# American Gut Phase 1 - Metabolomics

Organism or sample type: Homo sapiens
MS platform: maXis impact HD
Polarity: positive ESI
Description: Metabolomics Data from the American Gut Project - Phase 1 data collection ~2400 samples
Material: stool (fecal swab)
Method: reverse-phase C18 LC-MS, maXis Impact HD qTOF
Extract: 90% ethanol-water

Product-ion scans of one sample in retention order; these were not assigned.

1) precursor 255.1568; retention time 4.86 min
255.1584 (100)
170.0475 (21)
184.1542 (11)
178.1013 (10)
172.0462 (9)
177.1019 (6)
153.0229 (4)
155.0190 (4)
179.0124 (4)
135.0567 (4)

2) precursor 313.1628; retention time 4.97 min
313.1605 (100)
237.1137 (11)
311.1914 (8)
209.1187 (8)
255.1187 (8)
194.1598 (7)
284.9421 (7)
311.2326 (6)
197.1203 (6)
130.0840 (6)

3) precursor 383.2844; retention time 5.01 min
171.1382 (100)
365.2528 (15)
172.1419 (13)

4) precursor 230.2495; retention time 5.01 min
230.2483 (100)
203.0612 (9)
211.9984 (8)
187.9458 (5)

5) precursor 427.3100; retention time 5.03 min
171.1385 (100)
409.2795 (16)
172.1412 (15)
410.2831 (4)
133.0858 (3)

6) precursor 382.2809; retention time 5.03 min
171.1389 (100)
172.1411 (15)
365.2570 (14)
147.1187 (8)
343.1447 (6)
382.2834 (6)
205.1566 (5)
366.2543 (5)
159.0059 (4)
81.0729 (4)

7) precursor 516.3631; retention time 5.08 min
171.1383 (100)
514.3591 (24)
497.3327 (20)
172.1415 (12)
498.3344 (5)
89.0595 (5)
133.0866 (4)
177.1117 (3)

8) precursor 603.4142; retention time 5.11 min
171.1384 (100)
585.3846 (16)
603.4136 (14)
172.1414 (9)
133.0856 (8)
586.3934 (6)
89.0603 (5)
177.1122 (4)

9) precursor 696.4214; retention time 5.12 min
696.4229 (100)
551.3095 (3)
171.1378 (1)
552.3039 (1)

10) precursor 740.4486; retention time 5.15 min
740.4489 (100)
171.1375 (5)
737.5112 (3)
173.1422 (2)
595.3326 (2)

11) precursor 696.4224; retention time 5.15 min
696.4222 (100)
551.3096 (6)
323.2643 (2)
510.9172 (2)
692.4731 (2)
251.0698 (2)
598.1009 (1)

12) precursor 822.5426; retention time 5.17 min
822.5404 (100)
171.1389 (71)
172.1444 (12)
805.5184 (10)
89.0600 (7)
133.0877 (6)
819.4321 (5)
177.1100 (4)
806.5184 (4)
303.2100 (3)

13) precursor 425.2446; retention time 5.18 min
171.1389 (100)
425.2442 (96)
133.0857 (31)
89.0604 (21)
423.1994 (18)
422.7319 (9)
278.2440 (8)
233.1676 (8)
308.2611 (7)
172.1284 (6)

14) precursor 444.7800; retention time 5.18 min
171.1386 (100)
133.0854 (17)
89.0606 (13)
127.1150 (13)
436.7888 (11)
172.1409 (9)
188.1035 (8)
427.2979 (7)
424.8670 (6)
98.9874 (6)

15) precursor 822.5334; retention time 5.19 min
171.1403 (100)
822.5449 (67)
89.0572 (14)
144.0819 (12)
583.2714 (11)
289.1995 (11)
172.1489 (11)
395.2374 (11)
820.4473 (11)
342.6525 (10)

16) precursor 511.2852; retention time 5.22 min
207.0918 (100)
429.2400 (66)
171.1401 (37)
430.2480 (22)
468.2430 (22)
117.0894 (17)
344.1697 (16)
235.1039 (15)
199.1754 (13)
497.3438 (11)

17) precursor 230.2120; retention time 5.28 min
230.2130 (100)
202.2145 (20)
212.2000 (11)
212.2371 (4)
186.8060 (3)
198.1202 (3)
140.0161 (3)
184.2040 (3)
209.1126 (2)
213.2066 (2)

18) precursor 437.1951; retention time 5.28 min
437.1935 (100)
430.1336 (13)
435.2784 (7)
391.1546 (6)
190.0992 (6)
357.1463 (6)
409.1584 (6)
259.1904 (5)
385.7245 (5)
435.2300 (5)

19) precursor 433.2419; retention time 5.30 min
119.0858 (100)
135.0803 (42)
415.2116 (25)
281.1403 (19)
405.1597 (18)
428.1830 (15)
431.2608 (10)
133.0640 (10)
416.2222 (9)
406.1652 (8)

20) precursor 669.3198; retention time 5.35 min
357.1477 (100)
358.1545 (43)
323.2603 (19)
221.1365 (19)
177.0722 (13)
343.1271 (12)
499.2417 (12)
556.9656 (12)
357.0833 (11)
515.2114 (10)

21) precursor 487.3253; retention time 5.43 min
487.3260 (100)
133.1012 (17)
444.1416 (14)
353.2245 (12)
419.1877 (12)
421.1423 (12)
165.0503 (11)
147.0779 (10)
445.2847 (10)
179.0157 (10)

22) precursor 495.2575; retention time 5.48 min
495.2555 (100)
325.2808 (17)
175.1473 (16)
493.2424 (15)
435.2361 (15)
471.1805 (15)
387.1594 (7)
315.1922 (7)
401.1654 (7)
120.0811 (7)

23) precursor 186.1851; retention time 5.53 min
186.1872 (100)
163.9417 (7)
131.1143 (7)
168.0804 (5)
163.1141 (5)
161.9716 (5)
168.0425 (4)

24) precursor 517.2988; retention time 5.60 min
517.3043 (100)
325.2702 (15)
119.0859 (13)
515.3203 (12)
208.0962 (12)
429.1797 (10)
132.1072 (8)
445.2416 (8)
371.1668 (7)
142.0292 (7)

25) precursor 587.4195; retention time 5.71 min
199.1695 (100)
569.3893 (17)
200.1732 (14)
587.4210 (13)
133.0859 (6)
570.3938 (5)
89.0595 (5)

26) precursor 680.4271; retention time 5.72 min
680.4276 (100)
507.2756 (2)
199.1691 (2)

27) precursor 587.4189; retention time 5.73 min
199.1696 (100)
569.3917 (19)
587.4168 (14)
200.1734 (14)
570.3966 (6)
133.0877 (4)
89.0602 (4)

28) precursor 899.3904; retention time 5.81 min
899.3951 (100)
897.4130 (48)
192.1032 (15)
793.6058 (14)
398.2452 (13)
538.2620 (13)
839.3978 (13)
221.1341 (12)
839.3577 (12)
155.0918 (11)

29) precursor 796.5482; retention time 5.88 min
796.5484 (100)
794.5007 (15)
794.7328 (8)
603.3392 (7)
177.1103 (6)
708.4388 (6)
454.2878 (6)
793.4622 (6)
258.1491 (5)
421.2246 (5)

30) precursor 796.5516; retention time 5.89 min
796.5495 (100)
313.2730 (16)
454.2892 (14)
187.0191 (6)
793.4330 (6)
436.2836 (5)
622.0552 (5)
153.0894 (4)
437.2859 (4)
670.2789 (4)

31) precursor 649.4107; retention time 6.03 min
649.4114 (100)
646.4252 (15)
647.4073 (11)
87.0477 (10)
463.2530 (7)
277.2197 (7)
133.0812 (6)
289.2139 (5)
451.2276 (5)
644.2821 (5)

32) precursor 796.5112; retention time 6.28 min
796.5118 (100)
793.4755 (9)
793.9765 (7)
794.4821 (3)
595.3317 (2)
227.2014 (2)
794.9760 (2)
133.0858 (2)
228.2064 (2)
792.5578 (1)

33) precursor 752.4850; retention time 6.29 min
752.4861 (100)
749.4504 (5)
749.9545 (4)
551.3057 (3)
750.4559 (2)
227.2006 (1)

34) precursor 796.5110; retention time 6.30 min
796.5121 (100)
793.4772 (4)
227.2012 (3)
595.3301 (3)
793.9754 (3)
794.4802 (2)
792.5592 (2)
228.2039 (1)
793.5666 (1)

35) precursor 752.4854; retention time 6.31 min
752.4855 (100)
749.4528 (3)
551.3047 (2)
227.2005 (2)
749.9520 (2)
750.4569 (2)
133.0871 (2)

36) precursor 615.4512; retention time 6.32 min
227.2009 (100)
615.4520 (16)
228.2042 (16)
597.4199 (14)
133.0864 (6)
598.4247 (5)
89.0603 (5)

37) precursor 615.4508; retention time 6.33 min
227.2010 (100)
615.4499 (21)
597.4210 (20)
228.2044 (16)
598.4250 (7)
133.0862 (6)
89.0601 (5)

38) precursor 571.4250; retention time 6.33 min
227.2010 (100)
228.2044 (18)
553.3941 (17)
571.4242 (11)
554.3979 (5)
133.0859 (5)
89.0604 (4)

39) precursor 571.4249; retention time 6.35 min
227.2012 (100)
228.2049 (16)
553.3951 (16)
571.4246 (10)
554.3987 (5)
133.0860 (4)
89.0604 (3)

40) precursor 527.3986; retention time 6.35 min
227.2014 (100)
509.3696 (17)
228.2044 (15)
527.4002 (6)
510.3735 (6)
133.0868 (3)
89.0604 (3)

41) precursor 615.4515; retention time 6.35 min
227.2011 (100)
228.2041 (15)
597.4219 (14)
615.4513 (14)
89.0603 (5)
598.4259 (5)
133.0862 (5)

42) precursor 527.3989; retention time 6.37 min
227.2011 (100)
509.3684 (18)
228.2045 (16)
510.3721 (6)
527.3992 (5)
133.0864 (4)
89.0605 (3)

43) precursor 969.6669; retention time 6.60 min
969.6703 (100)
967.4576 (17)
909.4539 (5)
233.1662 (4)
965.6948 (3)
967.5601 (3)
966.4628 (3)
161.1341 (3)
825.8441 (3)
133.0892 (3)

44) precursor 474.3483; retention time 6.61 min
117.0924 (100)
175.1311 (33)
325.2734 (28)
233.1775 (24)
227.2036 (19)
474.3450 (19)
204.1513 (17)
307.1151 (16)
251.0499 (14)
195.1202 (13)

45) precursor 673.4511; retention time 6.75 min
673.4498 (100)
87.0430 (3)
671.4337 (2)
89.0629 (2)
309.2816 (2)
670.5298 (2)
375.1958 (2)
200.1340 (1)
657.3563 (1)
445.2776 (1)

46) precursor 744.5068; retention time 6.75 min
227.2008 (100)
744.5154 (65)
228.2051 (21)
87.0467 (19)
133.0855 (17)
740.7841 (11)
741.9576 (11)
177.1171 (10)
741.4623 (10)
175.0977 (8)

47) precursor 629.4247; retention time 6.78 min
629.4236 (100)
627.4550 (3)
627.4073 (3)
626.0206 (2)
331.1760 (2)
133.0874 (2)
626.3862 (2)
227.2006 (2)
191.1829 (2)
310.1926 (2)

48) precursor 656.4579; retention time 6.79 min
227.2007 (100)
656.4626 (98)
87.0442 (28)
228.2029 (22)
133.0873 (16)
653.3586 (11)
639.4238 (9)
653.4023 (9)
221.1380 (8)
161.1336 (7)

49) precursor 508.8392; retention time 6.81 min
255.2306 (100)
227.2000 (45)
507.2951 (24)
256.2325 (11)
177.1109 (11)
508.8319 (11)
133.0842 (10)
89.0577 (9)
500.3206 (9)
228.2031 (8)

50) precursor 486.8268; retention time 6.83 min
255.2327 (100)
256.2379 (18)
485.2718 (16)
89.0590 (13)
133.0874 (12)
162.0919 (10)
208.0967 (7)
485.3140 (7)
211.2044 (6)
177.1120 (6)

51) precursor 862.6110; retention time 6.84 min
255.2319 (100)
862.6096 (58)
256.2361 (21)
89.0607 (9)
133.0862 (7)
845.5904 (4)
177.1123 (3)

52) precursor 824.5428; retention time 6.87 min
824.5421 (100)
255.2326 (3)
256.2356 (2)
595.3293 (2)
820.5870 (1)
821.5906 (1)

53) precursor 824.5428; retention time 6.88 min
824.5427 (100)
255.2321 (3)
256.2335 (2)
595.3301 (2)
820.5937 (2)

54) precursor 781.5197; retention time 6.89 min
779.5128 (100)
781.5197 (12)

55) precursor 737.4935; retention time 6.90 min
735.4870 (100)
737.4927 (12)

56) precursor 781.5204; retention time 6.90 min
779.5132 (100)
781.5213 (11)

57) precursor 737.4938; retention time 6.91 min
735.4871 (100)
737.4932 (12)

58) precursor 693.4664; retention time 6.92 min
691.4609 (100)
693.4677 (10)

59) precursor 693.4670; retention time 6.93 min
691.4609 (100)
693.4672 (10)

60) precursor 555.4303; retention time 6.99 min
255.2321 (100)
256.2358 (20)
537.3995 (19)
555.4299 (7)
538.4043 (6)
133.0862 (4)
89.0606 (3)

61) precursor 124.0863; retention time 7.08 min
124.0871 (100)
79.0557 (2)

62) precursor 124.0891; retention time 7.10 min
124.0865 (100)
90.9476 (4)
83.0652 (4)
98.0614 (3)

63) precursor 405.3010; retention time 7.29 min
405.2965 (100)
80.9480 (6)
403.3739 (6)
126.0916 (5)
207.1077 (5)
111.1199 (5)
123.1189 (5)
390.2987 (5)
84.0773 (4)
185.1396 (4)

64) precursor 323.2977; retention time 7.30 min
323.2966 (100)
93.0681 (14)
113.0590 (12)
172.1463 (12)
95.0853 (9)
306.2896 (8)
157.9802 (8)
83.0481 (8)
137.1355 (7)
167.1338 (7)

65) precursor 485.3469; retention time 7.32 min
485.3461 (100)
305.2059 (8)
199.1723 (7)
394.2870 (6)
144.0815 (6)
209.0820 (6)
257.2321 (5)
482.4252 (5)
321.1137 (4)
483.3799 (4)

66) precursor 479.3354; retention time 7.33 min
479.3311 (100)
269.2504 (16)
98.9839 (6)
463.3513 (6)
165.0924 (6)
177.1086 (6)
89.0615 (6)
133.0854 (5)
413.3402 (5)
205.1219 (5)

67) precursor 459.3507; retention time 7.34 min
457.3504 (100)
165.0926 (14)
441.3444 (9)
442.3428 (8)
456.4183 (7)
457.8180 (6)
385.9393 (6)
402.0590 (6)
191.1037 (6)
87.0429 (6)

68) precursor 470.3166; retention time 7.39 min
283.2630 (100)
470.3163 (34)
284.2704 (18)
239.2363 (14)
351.2050 (12)
133.0895 (8)
89.0601 (7)
166.0945 (5)
221.1332 (5)
397.2593 (4)

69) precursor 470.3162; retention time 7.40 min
283.2643 (100)
284.2685 (22)
470.3105 (19)
89.0607 (10)
133.0882 (7)
239.2316 (6)
377.2069 (5)
83.0863 (5)
139.1137 (4)
351.1994 (4)

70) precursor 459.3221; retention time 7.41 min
283.2621 (100)
89.0603 (26)
133.0856 (19)
284.2681 (15)
177.1108 (7)
457.3503 (5)
239.2332 (4)
109.1030 (4)
457.4135 (4)
95.0914 (3)

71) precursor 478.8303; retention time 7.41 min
283.2632 (100)
284.2674 (21)
89.0601 (19)
133.0871 (10)
177.1145 (9)
239.2353 (5)
210.1159 (4)
131.0745 (4)
85.1013 (3)

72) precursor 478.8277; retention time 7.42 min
283.2635 (100)
284.2679 (16)
133.0829 (12)
239.2358 (12)
476.4163 (10)
166.0885 (9)
177.1220 (9)
98.9835 (8)
255.2302 (6)
230.1363 (6)

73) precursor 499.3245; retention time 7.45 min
499.3241 (100)
283.2626 (7)
409.3451 (6)
386.3804 (4)
497.3132 (4)
107.0805 (4)
239.2406 (3)
496.3256 (3)
120.0501 (3)
123.1201 (3)

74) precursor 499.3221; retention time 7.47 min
499.3218 (100)
283.2667 (6)
81.0691 (6)
116.0686 (5)
205.9864 (4)
261.2632 (4)
497.3553 (4)
261.1898 (4)
496.4202 (4)
457.3463 (4)

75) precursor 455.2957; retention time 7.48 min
455.2970 (100)
205.1617 (11)
159.1197 (10)
166.0808 (9)
247.1802 (9)
395.7281 (9)
221.1884 (8)
120.0826 (8)
189.1662 (8)
188.1500 (8)

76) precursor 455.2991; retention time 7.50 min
455.2993 (100)
166.0878 (26)
120.0787 (25)
313.2736 (13)
91.0555 (9)
272.2508 (9)
239.1463 (9)
149.1342 (9)
221.1287 (9)
89.0580 (9)

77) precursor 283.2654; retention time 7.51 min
283.2647 (100)
97.0631 (6)
97.1009 (5)
264.2523 (4)
175.1417 (4)
263.2320 (4)
95.0820 (3)
161.1355 (3)
207.1124 (3)
83.0495 (2)

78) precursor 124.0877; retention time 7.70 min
124.0874 (100)
123.0921 (13)
124.0402 (1)
123.2920 (1)

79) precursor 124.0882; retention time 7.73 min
124.0874 (100)
121.0979 (2)
84.0446 (2)
83.0624 (2)

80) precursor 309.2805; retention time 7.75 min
309.2809 (100)
109.1058 (9)
121.1029 (9)
97.1061 (9)
272.8760 (8)
151.8661 (6)
125.9713 (6)
270.2801 (6)

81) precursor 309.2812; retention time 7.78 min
309.2818 (100)
307.2664 (9)
99.0460 (9)
124.1183 (7)
184.0950 (7)
270.2496 (6)
79.0551 (6)
151.1485 (6)
293.3050 (5)
252.0784 (5)

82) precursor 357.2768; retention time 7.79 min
357.2753 (100)
355.2885 (15)
161.1337 (14)
109.1027 (14)
187.1476 (11)
281.7228 (11)
215.1859 (11)
235.1739 (11)
339.2673 (11)
177.1628 (10)

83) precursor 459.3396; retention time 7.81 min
165.0900 (100)
309.2828 (64)
205.1239 (33)
441.3344 (28)
413.3475 (25)
457.3352 (23)
83.0867 (22)
456.3404 (22)
457.3146 (21)
109.0997 (20)

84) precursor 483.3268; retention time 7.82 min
481.3502 (100)
97.0992 (3)

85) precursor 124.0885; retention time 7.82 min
124.0878 (100)
113.9597 (2)
95.0633 (1)
84.0420 (1)

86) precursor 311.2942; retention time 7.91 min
311.2963 (100)
117.0924 (15)
235.2057 (12)
83.0866 (11)
273.2570 (11)
189.1681 (9)
134.0892 (9)
123.0800 (8)
171.1199 (8)
273.2333 (8)

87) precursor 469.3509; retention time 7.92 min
469.3486 (100)
311.2991 (12)
467.3237 (4)
171.1333 (3)
191.1802 (3)
466.3287 (3)
163.1490 (3)
349.3065 (2)
421.1636 (2)
466.8229 (2)

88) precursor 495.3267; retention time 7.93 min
495.3242 (100)
311.2950 (90)
133.0858 (32)
89.0596 (23)
312.2984 (21)
177.1126 (18)
87.0441 (4)
199.1250 (3)
221.1437 (3)
267.2657 (3)

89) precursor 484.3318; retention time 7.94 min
311.2940 (100)
312.2982 (23)
166.0902 (6)
89.0614 (6)
232.1301 (5)
133.0894 (5)
267.2632 (5)
85.1010 (4)
144.0788 (4)
97.1008 (4)

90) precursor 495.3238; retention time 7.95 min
495.3243 (100)
311.2944 (57)
312.2973 (15)
89.0600 (13)
133.0858 (11)
177.1125 (7)
221.1398 (4)
155.0991 (4)
267.2672 (3)
313.3013 (2)

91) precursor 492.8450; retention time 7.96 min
311.2935 (100)
312.2992 (25)
89.0595 (18)
133.0858 (18)
177.1094 (12)
168.1052 (5)
484.3269 (5)
117.0883 (5)
311.2583 (4)
435.3549 (4)

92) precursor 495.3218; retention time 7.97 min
495.3225 (100)
311.2952 (33)
312.3002 (16)
133.0876 (10)
89.0577 (8)
83.0860 (4)
188.1071 (3)
492.8504 (3)
351.7192 (3)
117.0934 (2)

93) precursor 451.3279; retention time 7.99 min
311.2962 (100)
312.2970 (28)
89.0608 (26)
133.0856 (18)
177.1128 (6)
98.9849 (5)
109.0983 (5)
267.1662 (5)
268.2697 (5)
309.1948 (5)

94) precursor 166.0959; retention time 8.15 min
166.0974 (100)
124.0855 (42)
123.0939 (9)
83.0627 (6)
123.0731 (6)
122.0845 (5)

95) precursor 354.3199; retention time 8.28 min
331.3019 (100)
313.2920 (34)
354.3191 (33)
117.0747 (21)
77.0058 (11)
352.3564 (11)
131.0869 (10)
111.1213 (8)
95.0883 (8)
147.0837 (8)

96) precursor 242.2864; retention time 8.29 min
242.2839 (100)
203.8788 (9)
85.1028 (8)
175.0322 (7)
173.1136 (7)
102.0559 (5)

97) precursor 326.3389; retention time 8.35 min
326.3406 (100)
306.1220 (10)
164.0739 (9)
184.0539 (9)
88.0759 (8)
152.0542 (8)
123.1194 (8)
286.3166 (7)
245.1033 (7)
77.0046 (7)

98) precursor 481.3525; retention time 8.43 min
481.3524 (100)
85.0279 (10)
313.2598 (9)
233.1785 (7)
111.1194 (7)
405.2271 (7)
133.0891 (6)
393.4265 (6)
97.1003 (6)
123.0783 (6)

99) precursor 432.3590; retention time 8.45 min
98.9846 (100)
191.1065 (19)
432.3609 (16)
116.9958 (6)
151.0731 (5)
198.9955 (5)
164.0889 (4)
173.8390 (3)
113.1361 (3)
375.1630 (3)

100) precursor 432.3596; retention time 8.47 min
98.9842 (100)
191.1068 (27)
432.3608 (26)
164.0846 (18)
151.0762 (11)
152.0834 (8)
430.4445 (8)
415.3628 (7)
163.0774 (7)
325.3048 (6)

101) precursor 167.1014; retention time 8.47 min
124.0884 (100)
167.1004 (37)
151.0144 (10)
84.0392 (7)
109.0752 (7)
123.1193 (7)
124.0623 (7)
109.0434 (6)
123.0659 (6)
126.0667 (5)

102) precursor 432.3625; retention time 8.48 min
98.9842 (100)
191.1047 (17)
432.3579 (16)
267.1735 (8)
325.3101 (8)
229.0046 (4)
124.0914 (4)
415.3508 (4)
116.9864 (4)
249.1625 (3)

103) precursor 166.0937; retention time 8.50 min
166.0974 (100)
124.0880 (63)
84.0442 (7)
109.0641 (4)
125.0727 (3)

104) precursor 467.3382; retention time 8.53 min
467.3345 (100)
465.3536 (7)
98.9844 (6)
368.3451 (5)
369.2736 (5)
372.2340 (5)
192.0293 (4)
299.2360 (4)
81.0709 (3)
83.0851 (3)

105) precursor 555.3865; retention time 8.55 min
555.3858 (100)
553.3913 (3)
537.5027 (3)
552.4971 (3)
553.3365 (2)
535.5069 (2)
311.2850 (2)
553.4414 (2)
465.3561 (2)
282.2865 (2)

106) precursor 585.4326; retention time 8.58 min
227.2010 (100)
228.2041 (24)
215.1249 (21)
280.2671 (19)
558.0139 (18)
89.0619 (15)
582.8929 (15)
583.4009 (14)
393.9711 (14)
311.2957 (13)

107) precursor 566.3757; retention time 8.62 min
566.3759 (100)
227.2020 (43)
310.3099 (13)
284.2928 (10)
283.2632 (9)
282.2809 (9)
199.1349 (7)
309.2878 (7)
311.2956 (7)
550.5602 (6)

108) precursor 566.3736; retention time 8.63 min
566.3721 (100)
227.2023 (33)
564.3954 (8)
311.2961 (7)
310.3129 (7)
563.9057 (6)
564.4509 (6)
284.2932 (6)
282.2800 (5)
228.2055 (5)

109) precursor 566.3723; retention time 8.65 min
566.3732 (100)
227.2007 (18)
563.9011 (7)
564.3954 (4)
555.3975 (3)
311.2908 (3)
283.2633 (3)
282.2786 (3)
275.1139 (3)
310.3110 (2)

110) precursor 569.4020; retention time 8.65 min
566.3734 (100)
566.8750 (83)
569.3991 (83)
567.3738 (34)
567.8853 (7)
566.5673 (4)
302.3069 (4)
329.2387 (3)
541.3882 (3)
199.1301 (3)

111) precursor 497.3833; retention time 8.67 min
497.3830 (100)
98.9840 (18)
494.5690 (9)
495.4079 (5)
494.5096 (4)
326.2688 (4)
495.2942 (3)
381.3119 (3)
494.4005 (3)
123.1155 (3)

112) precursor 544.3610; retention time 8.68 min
544.3610 (100)
227.1997 (10)
478.5002 (5)
117.0897 (5)
228.2066 (5)
542.5093 (4)
542.5299 (4)
311.2982 (4)
193.9898 (3)
81.0312 (3)

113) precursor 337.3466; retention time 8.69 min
337.3429 (100)
83.0851 (10)
321.3143 (9)
142.1300 (6)
176.1334 (6)
137.1331 (5)
272.8812 (5)
319.3410 (5)
190.0920 (5)
163.1469 (5)

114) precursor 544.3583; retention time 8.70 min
544.3613 (100)
542.4423 (11)
227.1972 (9)
542.4106 (9)
447.3001 (8)
524.4990 (7)
235.1612 (6)
541.5319 (6)
97.1052 (6)
283.2605 (6)

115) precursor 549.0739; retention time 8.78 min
227.2031 (100)
199.1687 (95)
117.0910 (86)
175.1333 (67)
146.1106 (30)
118.0936 (26)
532.5323 (26)
228.2014 (21)
546.5397 (20)
547.4865 (20)

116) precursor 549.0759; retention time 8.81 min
117.0909 (100)
233.1738 (72)
175.1305 (62)
146.1124 (58)
199.1703 (57)
227.2028 (37)
166.1349 (30)
547.5014 (30)
171.1367 (27)
108.0873 (26)

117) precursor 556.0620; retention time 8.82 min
553.4079 (100)
554.4121 (44)
117.0897 (18)
175.1337 (13)
186.1249 (11)
291.2201 (5)
233.1751 (5)
553.3218 (5)
554.5042 (5)
227.1992 (4)

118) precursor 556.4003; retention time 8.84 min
553.4113 (100)
175.1322 (50)
554.4071 (38)
554.5074 (23)
233.1749 (22)
117.0894 (21)
186.1224 (18)
537.5115 (16)
554.4696 (15)
536.4987 (14)
